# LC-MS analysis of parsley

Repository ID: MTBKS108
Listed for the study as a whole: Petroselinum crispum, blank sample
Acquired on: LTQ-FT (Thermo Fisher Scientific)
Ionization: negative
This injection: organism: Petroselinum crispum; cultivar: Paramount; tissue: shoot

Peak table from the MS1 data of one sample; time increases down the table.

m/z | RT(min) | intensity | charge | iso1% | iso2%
849.3055 | 36.83 | 2.4e4 | 1 | 40 | -
943.4034 | 36.83 | 2.4e4 | 1 | 34 | -
392.6440 | 36.83 | 2.0e4 | - | - | -
1292.3632 | 36.83 | 1.9e4 | - | - | -
392.6502 | 36.83 | 1.8e4 | - | - | -
793.2201 | 36.88 | 5.6e4 | 2 | 92 | -
956.2708 | 36.88 | 4.1e4 | 2 | 97 | -
581.6333 | 36.88 | 3.2e4 | - | - | -
761.2884 | 36.88 | 3.0e4 | 1 | 47 | -
526.2405 | 36.88 | 2.9e4 | - | - | -
480.4808 | 36.88 | 2.1e4 | - | - | -
1119.3198 | 36.88 | 1.9e4 | 2 | 107 | -
651.1769 | 36.92 | 9.2e4 | 1 | 63 | -
757.2569 | 36.92 | 6.4e4 | 1 | 35 | -
791.2990 | 36.92 | 4.1e4 | 1 | 29 | -
517.2330 | 36.92 | 2.8e4 | - | - | -
480.4672 | 36.92 | 2.7e4 | - | - | -
613.9267 | 36.92 | 2.7e4 | - | - | -
805.3152 | 36.92 | 2.4e4 | 1 | 37 | -
1109.3362 | 36.92 | 2.4e4 | 1 | 72 | -
507.1728 | 36.92 | 2.3e4 | - | - | -
1381.2995 | 36.92 | 2.3e4 | - | - | -
736.7139 | 36.92 | 2.2e4 | - | - | -
832.2964 | 36.92 | 2.1e4 | - | - | -
377.1457 | 36.92 | 1.8e4 | - | - | -
442.0304 | 36.92 | 1.7e4 | - | - | -
1303.3963 | 36.95 | 1.0e5 | 1 | 74 | 24
488.6470 | 36.95 | 6.7e4 | 2 | 58 | -
163.0400 | 36.95 | 6.3e4 | 1 | 13 | -
563.2350 | 36.95 | 6.2e4 | 1 | 30 | -
977.2557 | 36.95 | 5.8e4 | 1 | 63 | 17
759.2727 | 36.95 | 5.3e4 | 1 | 47 | -
815.2047 | 36.95 | 3.9e4 | 1 | 54 | -
651.2125 | 36.95 | 3.7e4 | 1 | 40 | -
526.2318 | 36.95 | 3.2e4 | - | - | -
581.6236 | 36.95 | 3.2e4 | - | - | -
1141.3071 | 36.95 | 3.0e4 | 1 | 57 | -
650.0498 | 36.95 | 2.9e4 | - | - | -
162.8015 | 36.95 | 2.8e4 | - | - | -
130.2414 | 36.95 | 2.6e4 | - | - | -
325.0878 | 36.95 | 2.4e4 | - | - | -
613.9360 | 36.95 | 2.3e4 | - | - | -
685.1990 | 36.95 | 2.1e4 | - | - | -
703.2455 | 36.95 | 2.1e4 | 1 | 36 | 32
480.4731 | 36.95 | 2.0e4 | - | - | -
108.3653 | 36.99 | 9.0e4 | - | - | -
488.6561 | 36.99 | 6.7e4 | 2 | 40 | -
1303.8975 | 36.99 | 5.9e4 | 2 | 128 | -
162.5466 | 36.99 | 5.8e4 | - | - | -
889.3358 | 36.99 | 5.8e4 | 1 | 56 | -
162.5476 | 36.99 | 5.7e4 | 2 | 12 | -
163.0405 | 36.99 | 4.6e4 | 1 | 19 | -
581.5990 | 36.99 | 3.9e4 | - | - | -
526.2098 | 36.99 | 3.8e4 | - | - | -
1466.9487 | 36.99 | 3.5e4 | - | - | -
1140.3454 | 36.99 | 3.1e4 | 2 | 138 | -
613.9097 | 36.99 | 3.0e4 | - | - | -
736.6867 | 36.99 | 2.5e4 | - | - | -
533.1154 | 36.99 | 2.4e4 | 1 | 22 | -
1095.3573 | 36.99 | 2.4e4 | 1 | 39 | -
162.8006 | 36.99 | 2.1e4 | - | - | -
1467.4524 | 36.99 | 2.1e4 | - | - | -
443.1566 | 36.99 | 2.0e4 | - | - | -
831.2933 | 37.03 | 4.1e4 | - | - | -
689.1492 | 37.03 | 3.9e4 | 1 | 32 | -
673.1756 | 37.03 | 2.8e4 | 1 | 29 | -
769.2195 | 37.03 | 2.3e4 | 1 | 31 | -
1015.2490 | 37.03 | 2.3e4 | - | - | -
325.0975 | 37.03 | 2.0e4 | - | - | -
1105.0470 | 37.03 | 1.9e4 | - | - | -
721.2565 | 37.03 | 1.8e4 | - | - | -
814.2425 | 37.03 | 1.7e4 | 2 | 99 | -
647.2200 | 37.06 | 8.8e4 | 1 | 31 | -
789.3200 | 37.06 | 6.3e4 | 1 | 44 | -
671.2559 | 37.06 | 5.4e4 | 1 | 30 | -
775.2673 | 37.06 | 4.3e4 | 1 | 41 | -
689.2667 | 37.06 | 2.4e4 | 1 | 32 | -
667.2096 | 37.06 | 2.2e4 | 1 | 36 | -
1135.4102 | 37.06 | 2.0e4 | 1 | 64 | -
713.3032 | 37.10 | 6.0e4 | 1 | 38 | -
581.6157 | 37.10 | 3.6e4 | - | - | -
713.2307 | 37.10 | 3.3e4 | 1 | 38 | -
650.0336 | 37.10 | 2.8e4 | - | - | -
763.3038 | 37.10 | 2.4e4 | 1 | 54 | -
552.5357 | 37.10 | 2.1e4 | - | - | -
997.3570 | 37.10 | 2.1e4 | 1 | 60 | -
1039.4033 | 37.10 | 1.9e4 | 1 | 56 | -
619.2249 | 37.13 | 9.2e4 | 1 | 28 | -
991.4035 | 37.13 | 6.3e4 | 1 | 44 | 17
731.3132 | 37.13 | 5.3e4 | 1 | 36 | -
771.2725 | 37.13 | 4.1e4 | 1 | 35 | -
808.2259 | 37.13 | 2.6e4 | 2 | 98 | -
971.2763 | 37.13 | 1.7e4 | 2 | 66 | -
1291.3597 | 37.16 | 9.2e4 | 1 | 69 | 26
665.2666 | 37.16 | 4.1e4 | 1 | 30 | -
645.1752 | 37.16 | 2.4e4 | 2 | 53 | -
293.1245 | 37.19 | 5.6e4 | 1 | 12 | -
711.3083 | 37.19 | 4.4e4 | 1 | 31 | -
433.2086 | 37.19 | 3.7e4 | 1 | 21 | -
965.7579 | 37.19 | 3.1e4 | 1 | 32 | -
445.1720 | 37.19 | 2.3e4 | - | - | -
665.3034 | 37.19 | 2.1e4 | 1 | 39 | -
843.2573 | 37.19 | 1.9e4 | - | - | -
933.2884 | 37.23 | 5.5e4 | 1 | 43 | 13
639.1414 | 37.23 | 2.9e4 | 1 | 26 | -
802.2066 | 37.23 | 2.0e4 | 2 | 70 | -
1123.3722 | 37.26 | 6.7e4 | 1 | 41 | 19
1127.3354 | 37.26 | 6.6e4 | 1 | 50 | -
213.0559 | 37.26 | 6.5e4 | - | - | -
319.5823 | 37.26 | 3.8e4 | 2 | 21 | -
339.1665 | 37.26 | 3.5e4 | 1 | 19 | -
319.5786 | 37.26 | 3.5e4 | 2 | 23 | -
533.1778 | 37.26 | 2.5e4 | 1 | 29 | -
342.5810 | 37.26 | 2.3e4 | - | - | -
581.5902 | 37.26 | 2.2e4 | - | - | -
979.3300 | 37.26 | 2.1e4 | 1 | 47 | -
526.2024 | 37.26 | 2.0e4 | - | - | -
959.2386 | 37.26 | 1.8e4 | 2 | 124 | -
675.1337 | 37.26 | 1.7e4 | 1 | 28 | -
497.1879 | 37.29 | 8.4e4 | 1 | 19 | -
817.2043 | 37.29 | 3.1e4 | 1 | 34 | -
1137.3527 | 37.29 | 1.8e4 | 1 | 46 | -
1147.3732 | 37.33 | 3.9e4 | 1 | 43 | 19
539.2350 | 37.33 | 3.2e4 | 1 | 23 | -
653.2452 | 37.33 | 2.6e4 | 1 | 34 | -
847.3373 | 37.33 | 2.5e4 | 1 | 37 | -
771.1987 | 37.33 | 2.5e4 | 1 | 36 | -
361.1507 | 37.33 | 2.4e4 | 1 | 18 | -
374.1538 | 37.33 | 2.2e4 | - | - | -
945.4183 | 37.33 | 2.1e4 | 1 | 42 | -
857.1997 | 37.36 | 9.2e4 | 1 | 36 | 8
391.1613 | 37.36 | 3.5e4 | 1 | 16 | -
523.2038 | 37.36 | 2.6e4 | 1 | 26 | -
1013.3140 | 37.36 | 2.3e4 | 1 | 54 | -
297.0476 | 37.36 | 2.0e4 | - | - | -
437.2032 | 37.36 | 2.0e4 | - | - | -
525.2195 | 37.39 | 7.5e4 | 1 | 39 | -
517.1567 | 37.39 | 5.0e4 | 1 | 25 | -
479.2139 | 37.39 | 3.7e4 | - | - | -
197.7201 | 37.39 | 2.9e4 | - | - | -
563.1623 | 37.39 | 2.2e4 | 1 | 29 | -
547.1674 | 37.42 | 2.7e4 | 1 | 25 | -
296.5758 | 37.46 | 5.2e4 | - | - | -
761.3245 | 37.46 | 1.9e4 | 1 | 26 | -
759.3085 | 37.49 | 3.3e4 | 1 | 44 | -
389.1820 | 37.49 | 2.2e4 | 1 | 23 | -
433.1719 | 37.53 | 2.8e4 | - | - | -
581.6067 | 37.53 | 2.3e4 | - | - | -
527.2352 | 37.53 | 2.2e4 | 1 | 28 | -
895.3836 | 37.53 | 2.0e4 | 1 | 51 | -
613.9172 | 37.53 | 1.7e4 | - | - | -
577.1780 | 37.56 | 7.9e4 | 1 | 27 | -
993.3823 | 37.56 | 5.0e4 | 1 | 51 | 17
297.0773 | 37.56 | 3.9e4 | - | - | -
487.1461 | 37.56 | 3.1e4 | 1 | 26 | -
1379.3540 | 37.56 | 2.4e4 | 1 | 81 | 31
413.1093 | 37.56 | 2.4e4 | 1 | 28 | -
665.3240 | 37.56 | 2.3e4 | - | - | -
473.1093 | 37.56 | 2.0e4 | - | - | -
727.3025 | 37.56 | 1.9e4 | 1 | 26 | -
963.3347 | 37.61 | 9.5e4 | 1 | 49 | 12
579.2664 | 37.61 | 2.5e4 | 1 | 31 | -
603.1930 | 37.65 | 1.0e5 | 1 | 26 | -
1233.3156 | 37.65 | 3.0e4 | 1 | 72 | 29
387.1664 | 37.69 | 9.2e4 | 1 | 17 | -
863.3195 | 37.69 | 6.4e4 | 1 | 39 | -
533.1517 | 37.69 | 4.4e4 | 1 | 25 | -
169.0719 | 37.69 | 1.9e4 | - | - | -
887.2094 | 37.72 | 2.9e4 | 1 | 40 | 12
755.1827 | 37.72 | 2.7e4 | 1 | 45 | -
377.1820 | 37.72 | 2.5e4 | 1 | 15 | -
1071.3206 | 37.72 | 2.4e4 | 1 | 58 | -
857.3090 | 37.72 | 2.4e4 | 1 | 34 | -
471.1512 | 37.76 | 4.4e4 | 1 | 23 | -
609.2041 | 37.76 | 3.3e4 | 1 | 22 | -
477.1044 | 37.76 | 2.3e4 | - | - | -
815.2980 | 37.76 | 2.2e4 | 1 | 32 | -
263.0929 | 37.76 | 2.1e4 | - | - | -
933.3608 | 37.76 | 1.8e4 | 1 | 51 | -
695.1464 | 37.79 | 9.0e4 | 1 | 31 | -
951.4071 | 37.79 | 3.4e4 | 1 | 44 | 14
811.3239 | 37.79 | 1.7e4 | - | - | -
543.1573 | 37.82 | 4.2e4 | 1 | 24 | -
437.2032 | 37.82 | 2.3e4 | 1 | 19 | -
563.1986 | 37.82 | 2.1e4 | 1 | 26 | -
253.6069 | 37.82 | 1.8e4 | - | - | -
253.6045 | 37.82 | 1.7e4 | - | - | -
969.4174 | 37.86 | 5.4e4 | 1 | 43 | -
483.2088 | 37.86 | 3.6e4 | - | - | -
169.0718 | 37.86 | 2.8e4 | - | - | -
153.7363 | 37.86 | 1.7e4 | - | - | -
711.3080 | 37.89 | 5.8e4 | 1 | 35 | 8
665.3029 | 37.89 | 2.9e4 | 1 | 43 | -
405.1770 | 37.89 | 1.9e4 | 1 | 22 | -
595.1667 | 37.89 | 1.7e4 | 1 | 31 | -
433.2084 | 37.96 | 3.5e4 | 1 | 23 | -
579.2300 | 37.96 | 3.1e4 | 1 | 33 | -
897.3972 | 37.96 | 2.2e4 | 1 | 49 | -
435.1876 | 37.96 | 1.8e4 | - | - | -
607.2643 | 37.99 | 2.6e4 | 1 | 26 | -
519.1725 | 37.99 | 2.2e4 | - | - | -
650.0104 | 37.99 | 2.1e4 | - | - | -
495.2087 | 37.99 | 1.8e4 | - | - | -
981.3809 | 37.99 | 1.7e4 | 1 | 46 | -
725.2144 | 37.99 | 1.7e4 | - | - | -
1027.4597 | 38.03 | 3.0e4 | 1 | 58 | 23
561.2587 | 38.03 | 2.8e4 | - | - | -
526.2066 | 38.03 | 2.7e4 | - | - | -
791.2438 | 38.03 | 2.4e4 | 1 | 35 | -
593.2091 | 38.03 | 1.9e4 | - | - | -
391.1978 | 38.03 | 1.7e4 | - | - | -
837.3396 | 38.06 | 8.3e4 | 1 | 36 | 13
679.2096 | 38.06 | 2.8e4 | 1 | 35 | -
650.0180 | 38.06 | 2.5e4 | - | - | -
480.4524 | 38.06 | 1.8e4 | - | - | -
885.3599 | 38.06 | 1.8e4 | 1 | 44 | -
613.9097 | 38.06 | 1.7e4 | - | - | -
835.3245 | 38.10 | 5.2e4 | 1 | 38 | -
577.2144 | 38.10 | 4.4e4 | 1 | 21 | -
188.4197 | 38.10 | 4.3e4 | - | - | -
889.2979 | 38.10 | 3.5e4 | 1 | 48 | -
799.2096 | 38.10 | 3.2e4 | 1 | 42 | -
424.6509 | 38.10 | 3.1e4 | - | - | -
282.6285 | 38.10 | 2.8e4 | - | - | -
282.6253 | 38.10 | 2.7e4 | - | - | -
613.9032 | 38.10 | 2.3e4 | - | - | -
690.6413 | 38.10 | 2.1e4 | - | - | -
736.6822 | 38.10 | 2.1e4 | - | - | -
223.5774 | 38.14 | 7.5e4 | - | - | -
875.3543 | 38.14 | 3.6e4 | 1 | 59 | -
581.5958 | 38.14 | 3.2e4 | - | - | -
1251.4574 | 38.14 | 2.8e4 | 1 | 52 | 27
526.1982 | 38.14 | 2.7e4 | - | - | -
401.1371 | 38.14 | 2.4e4 | 1 | 25 | -
283.1077 | 38.14 | 2.3e4 | - | - | -
1381.2425 | 38.14 | 2.0e4 | - | - | -
200.5728 | 38.17 | 8.7e4 | - | - | -
223.5756 | 38.17 | 6.0e4 | 2 | 15 | -
803.2978 | 38.17 | 5.6e4 | 1 | 38 | -
437.1224 | 38.17 | 4.4e4 | 1 | 23 | 37
355.1038 | 38.17 | 3.6e4 | 1 | 22 | -
1159.4090 | 38.17 | 3.6e4 | 1 | 65 | -
650.0019 | 38.17 | 2.9e4 | - | - | -
729.2613 | 38.17 | 2.9e4 | 1 | 34 | -
464.1413 | 38.17 | 2.7e4 | - | - | -
385.1144 | 38.17 | 2.1e4 | - | - | -
552.5035 | 38.17 | 1.8e4 | - | - | -
907.3448 | 38.20 | 5.7e4 | 1 | 48 | -
833.3081 | 38.20 | 3.3e4 | - | - | -
465.1384 | 38.20 | 2.7e4 | - | - | -
401.1383 | 38.20 | 2.2e4 | 1 | 27 | -
499.1227 | 38.20 | 2.0e4 | - | - | -
839.3188 | 38.20 | 1.9e4 | 1 | 39 | -
911.3772 | 38.24 | 7.5e4 | 1 | 45 | 10
883.4170 | 38.24 | 2.5e4 | - | - | -
907.3087 | 38.24 | 2.5e4 | 1 | 51 | -
935.4133 | 38.24 | 2.0e4 | 1 | 42 | -
737.2872 | 38.28 | 1.0e5 | 1 | 34 | 9
1215.3972 | 38.28 | 6.7e4 | 1 | 53 | 24
579.2663 | 38.28 | 3.5e4 | - | - | -
985.3565 | 38.28 | 3.0e4 | 1 | 49 | -
581.5803 | 38.28 | 2.7e4 | - | - | -
325.0925 | 38.28 | 2.0e4 | - | - | -
715.2406 | 38.28 | 2.0e4 | - | - | -
371.1715 | 38.28 | 1.9e4 | - | - | -
480.4403 | 38.28 | 1.8e4 | - | - | -
355.0991 | 38.31 | 5.6e4 | 1 | 20 | -
763.2489 | 38.31 | 4.8e4 | 1 | 30 | -
861.3038 | 38.31 | 3.9e4 | 1 | 33 | -
481.2658 | 38.31 | 3.8e4 | 1 | 26 | -
613.2356 | 38.31 | 3.7e4 | 1 | 36 | -
1157.3578 | 38.31 | 3.2e4 | 1 | 60 | -
1231.3738 | 38.31 | 2.3e4 | 1 | 74 | -
335.1351 | 38.34 | 4.3e4 | 1 | 14 | -
879.3867 | 38.34 | 2.3e4 | 1 | 38 | -
845.3481 | 38.34 | 1.9e4 | 1 | 39 | -
855.3875 | 38.34 | 1.8e4 | 1 | 49 | -
361.0967 | 38.37 | 6.2e4 | - | - | -
347.5780 | 38.37 | 5.9e4 | - | - | -
1233.3525 | 38.37 | 5.6e4 | 1 | 62 | 24
347.5734 | 38.37 | 5.6e4 | 2 | 34 | -
695.6480 | 38.37 | 5.6e4 | - | - | -
489.1044 | 38.37 | 4.8e4 | 1 | 25 | -
559.1674 | 38.37 | 4.1e4 | 1 | 30 | -
799.3611 | 38.37 | 3.4e4 | 1 | 44 | -
819.3257 | 38.37 | 3.3e4 | 1 | 46 | -
1031.2885 | 38.37 | 2.9e4 | 1 | 52 | -
1043.2241 | 38.37 | 2.9e4 | 2 | 103 | -
927.2589 | 38.37 | 2.3e4 | 2 | 77 | -
232.0545 | 38.37 | 2.0e4 | - | - | -
552.5135 | 38.37 | 1.7e4 | - | - | -
1391.3022 | 38.40 | 5.3e4 | 1 | 65 | 31
873.3362 | 38.40 | 3.5e4 | 1 | 48 | -
973.3768 | 38.40 | 1.7e4 | 1 | 58 | -
853.3715 | 38.42 | 3.1e4 | 1 | 45 | -
650.0296 | 38.42 | 2.5e4 | - | - | -
526.2138 | 38.42 | 2.5e4 | - | - | -
1027.3873 | 38.42 | 2.4e4 | - | - | -
825.3222 | 38.42 | 2.4e4 | - | - | -
613.9165 | 38.42 | 2.1e4 | - | - | -
973.4503 | 38.42 | 2.0e4 | 1 | 53 | -
1155.3026 | 38.42 | 1.9e4 | 1 | 41 | -
771.1986 | 38.45 | 7.9e4 | 1 | 33 | 8
977.3878 | 38.45 | 5.4e4 | 1 | 54 | 19
879.3328 | 38.45 | 5.3e4 | 1 | 44 | -
923.3778 | 38.45 | 4.7e4 | 1 | 53 | -
465.1620 | 38.45 | 3.8e4 | 1 | 23 | -
725.1931 | 38.45 | 2.6e4 | 1 | 46 | -
1023.4289 | 38.45 | 2.2e4 | 1 | 42 | -
563.1413 | 38.45 | 2.0e4 | 1 | 33 | -
553.2068 | 38.45 | 1.8e4 | 1 | 24 | -
949.4498 | 38.48 | 3.2e4 | 1 | 53 | -
953.4241 | 38.48 | 2.7e4 | 1 | 55 | -
1051.2942 | 38.48 | 2.7e4 | 1 | 43 | -
623.1655 | 38.48 | 2.7e4 | - | - | -
187.7479 | 38.48 | 2.5e4 | - | - | -
775.3607 | 38.48 | 1.9e4 | - | - | -
949.3758 | 38.48 | 1.9e4 | 1 | 70 | -
925.4502 | 38.48 | 1.9e4 | - | - | -
803.2812 | 38.48 | 1.7e4 | - | - | -
509.1519 | 38.52 | 7.8e4 | 1 | 22 | -
517.1569 | 38.52 | 6.1e4 | 1 | 20 | -
625.1780 | 38.52 | 6.0e4 | 1 | 30 | -
899.3768 | 38.52 | 5.4e4 | 1 | 51 | -
801.3222 | 38.52 | 3.8e4 | 1 | 44 | -
875.4133 | 38.52 | 2.5e4 | 1 | 53 | -
661.2353 | 38.52 | 2.4e4 | 1 | 26 | -
725.2695 | 38.52 | 1.8e4 | - | - | -
951.2781 | 38.55 | 2.9e4 | 1 | 54 | -
391.1979 | 38.55 | 2.7e4 | - | - | -
650.0485 | 38.55 | 1.9e4 | - | - | -
526.2331 | 38.55 | 1.8e4 | - | - | -
761.2875 | 38.59 | 6.7e4 | 1 | 37 | -
843.2575 | 38.59 | 2.4e4 | 1 | 41 | -
537.1830 | 38.59 | 2.3e4 | - | - | -
607.1887 | 38.59 | 1.9e4 | 1 | 42 | -
285.0443 | 38.59 | 1.9e4 | - | - | -
491.1777 | 38.59 | 1.7e4 | - | - | -
835.2516 | 38.63 | 4.0e4 | 1 | 38 | -
817.2780 | 38.63 | 2.6e4 | 1 | 32 | -
831.2931 | 38.63 | 2.4e4 | - | - | -
714.3068 | 38.63 | 2.1e4 | - | - | -
393.1771 | 38.63 | 2.1e4 | - | - | -
477.1984 | 38.63 | 1.7e4 | - | - | -
687.1965 | 38.66 | 9.5e4 | 1 | 30 | 5
787.3031 | 38.66 | 9.1e4 | 1 | 37 | 6
437.1669 | 38.66 | 8.5e4 | 1 | 16 | -
655.2613 | 38.66 | 7.5e4 | 1 | 34 | -
763.2664 | 38.66 | 6.9e4 | 1 | 35 | -
833.3089 | 38.66 | 4.3e4 | 1 | 42 | -
803.2979 | 38.66 | 4.2e4 | 1 | 35 | -
108.3653 | 38.66 | 3.9e4 | - | - | -
719.2772 | 38.66 | 3.5e4 | 1 | 27 | -
241.7234 | 38.66 | 2.9e4 | - | - | -
217.0684 | 38.66 | 2.7e4 | - | - | -
162.5467 | 38.66 | 2.6e4 | - | - | -
162.5476 | 38.66 | 2.6e4 | - | - | -
611.1447 | 38.66 | 2.4e4 | 1 | 23 | -
325.5969 | 38.66 | 1.8e4 | - | - | -
501.1620 | 38.69 | 2.4e4 | - | - | -
552.1402 | 38.69 | 2.2e4 | 1 | 27 | -
671.2567 | 38.69 | 2.1e4 | - | - | -
827.2615 | 38.69 | 2.1e4 | 1 | 44 | -
707.2771 | 38.69 | 2.0e4 | 1 | 46 | -
383.1928 | 38.73 | 4.7e4 | 1 | 21 | -
769.2190 | 38.73 | 4.1e4 | 1 | 36 | -
242.0580 | 38.73 | 3.6e4 | - | - | -
1087.2614 | 38.73 | 3.4e4 | - | - | -
399.1301 | 38.73 | 2.2e4 | - | - | -
645.2045 | 38.73 | 2.0e4 | 1 | 32 | -
581.6273 | 38.73 | 1.8e4 | - | - | -
1163.3333 | 38.73 | 1.8e4 | 1 | 59 | -
1095.2999 | 38.76 | 4.0e4 | 1 | 47 | -
1189.3820 | 38.76 | 2.5e4 | 1 | 39 | -
581.6148 | 38.76 | 2.5e4 | - | - | -
1233.3766 | 38.76 | 1.9e4 | 1 | 52 | -
480.4663 | 38.76 | 1.8e4 | - | - | -
350.4296 | 38.80 | 2.9e4 | 3 | 39 | -
495.2087 | 38.80 | 2.4e4 | 1 | 22 | -
650.0350 | 38.80 | 2.3e4 | - | - | -
1187.3687 | 38.80 | 2.2e4 | 1 | 69 | -
1231.3583 | 38.80 | 1.8e4 | 1 | 74 | -
1495.3648 | 38.80 | 1.7e4 | 1 | 67 | -
525.6404 | 38.80 | 1.7e4 | 2 | 41 | -
1088.2397 | 38.83 | 8.1e4 | 2 | 100 | -
725.6588 | 38.83 | 5.3e4 | 1 | 16 | -
561.1256 | 38.83 | 4.9e4 | 1 | 29 | -
477.1044 | 38.83 | 2.9e4 | 1 | 26 | -
1451.8252 | 38.83 | 2.7e4 | 1 | 48 | -
526.2197 | 38.83 | 2.6e4 | - | - | -
1169.2855 | 38.83 | 2.0e4 | 1 | 65 | -
613.2145 | 38.83 | 1.9e4 | 1 | 37 | -
1263.3651 | 38.86 | 7.5e4 | 1 | 62 | 29
389.1821 | 38.86 | 5.0e4 | 1 | 18 | -
433.1721 | 38.86 | 4.5e4 | 1 | 25 | -
971.3779 | 38.86 | 3.9e4 | 1 | 48 | -
435.1878 | 38.86 | 2.8e4 | 1 | 24 | -
581.6040 | 38.86 | 2.7e4 | - | - | -
867.3500 | 38.86 | 2.0e4 | 1 | 49 | -
613.9109 | 38.86 | 1.9e4 | - | - | -
